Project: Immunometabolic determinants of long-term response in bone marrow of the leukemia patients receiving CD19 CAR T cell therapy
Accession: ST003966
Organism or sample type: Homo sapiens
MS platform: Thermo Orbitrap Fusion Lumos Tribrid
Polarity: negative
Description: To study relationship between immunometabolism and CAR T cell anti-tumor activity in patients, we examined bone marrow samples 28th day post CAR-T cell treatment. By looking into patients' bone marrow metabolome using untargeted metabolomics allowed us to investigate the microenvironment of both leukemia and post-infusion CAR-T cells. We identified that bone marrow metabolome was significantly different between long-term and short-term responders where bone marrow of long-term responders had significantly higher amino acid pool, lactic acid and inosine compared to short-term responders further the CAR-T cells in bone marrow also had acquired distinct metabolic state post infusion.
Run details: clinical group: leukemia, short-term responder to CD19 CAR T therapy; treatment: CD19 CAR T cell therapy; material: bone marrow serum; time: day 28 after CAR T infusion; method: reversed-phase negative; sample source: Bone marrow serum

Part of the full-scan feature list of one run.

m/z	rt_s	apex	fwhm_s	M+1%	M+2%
397.2055	676	8.6e5	19	-	-
319.0192	676	4.2e5	30	-	-
435.3484	677	7.1e5	6	-	-
192.9288	677	3.1e5	3	-	-
290.9878	678	5.9e5	142	-	-
205.0092	678	5.0e5	46	-	-
253.0103	678	3.6e5	13	-	-
355.0005	679	1.1e6	33	-	-
152.9969	679	7.9e5	32	-	-
202.9936	679	6.5e5	31	-	-
289.0102	679	6.5e5	33	-	-
127.0012	679	6.3e5	127	-	-
194.9882	679	4.9e5	36	-	-
246.9815	679	4.9e5	18	-	-
263.0121	679	4.9e5	30	-	-
245.0036	679	4.6e5	17	-	-
541.0508	679	4.5e5	17	-	-
200.9979	679	4.2e5	15	-	-
128.9967	679	4.2e5	13	-	-
192.9894	679	4.2e5	9	-	-
412.9871	679	4.1e5	18	-	-
142.9925	679	3.8e5	14	-	-
513.4161	679	8.9e5	2	-	-
474.3674	679	7.4e5	3	-	-
186.9988	679	6.0e5	80	-	-
599.0152	679	3.8e5	8	-	-
371.0140	680	1.2e6	76	-	-
441.0368	680	4.6e5	30	-	-
402.9842	680	4.6e5	11	-	-
747.5663	680	3.7e5	3	-	-
419.0329	680	1.3e6	64	-	-
467.0145	680	1.1e6	128	-	-
265.0102	680	4.7e5	17	-	-
191.0136	680	4.6e5	23	-	-
342.9828	680	4.5e5	16	-	-
424.9874	680	4.1e5	13	-	-
439.3433	681	1.1e6	4	-	-
301.0103	681	7.9e5	50	-	-
345.0158	681	7.6e5	97	-	-
278.9876	681	5.5e5	111	-	-
